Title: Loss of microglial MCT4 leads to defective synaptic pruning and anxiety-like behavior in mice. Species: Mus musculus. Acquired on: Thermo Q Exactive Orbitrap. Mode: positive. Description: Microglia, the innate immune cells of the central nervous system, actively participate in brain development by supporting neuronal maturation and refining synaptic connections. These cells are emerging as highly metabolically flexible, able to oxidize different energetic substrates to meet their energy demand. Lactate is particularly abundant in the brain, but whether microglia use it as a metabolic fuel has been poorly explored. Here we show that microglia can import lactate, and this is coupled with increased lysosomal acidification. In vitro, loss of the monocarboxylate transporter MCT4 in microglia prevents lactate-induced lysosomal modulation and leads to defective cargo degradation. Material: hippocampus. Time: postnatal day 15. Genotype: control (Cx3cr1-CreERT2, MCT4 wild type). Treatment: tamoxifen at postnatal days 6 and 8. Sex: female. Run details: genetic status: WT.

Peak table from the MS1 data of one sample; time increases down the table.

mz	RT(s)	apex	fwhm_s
111.081	269	3.1e4	7
166.991	269	3.1e4	8
151.112	269	3.0e4	3
199.169	269	2.9e4	3
291.907	270	3.7e4	3
142.967	270	3.1e4	4
90.009	270	2.0e5	11
108.537	270	3.6e4	5
211.132	270	3.5e4	5
132.066	270	3.4e4	3
187.960	270	3.0e4	3
106.029	270	3.9e4	5
170.958	270	3.7e4	14
122.019	270	3.5e4	19
144.066	270	3.0e4	2
100.029	270	2.8e4	5
190.988	270	2.7e4	3
113.960	271	1.2e5	4
141.965	271	3.9e4	6
131.979	271	3.6e4	5
117.970	271	3.0e4	3
157.029	271	2.9e4	4
133.975	271	1.1e5	22
131.969	271	4.5e4	4
151.983	271	3.5e4	3
138.055	271	2.9e4	3
195.101	271	2.9e4	3
228.232	271	2.7e4	5
116.966	271	4.0e4	2
100.112	271	3.2e4	9
110.016	272	1.3e5	10
182.978	272	9.3e4	9
124.040	272	5.0e4	8
141.953	272	4.9e4	17
154.982	272	4.6e4	1
183.138	272	3.2e4	9
155.001	272	2.9e4	3
141.979	272	2.8e4	3
72.009	272	4.0e4	5
112.520	272	3.8e4	3
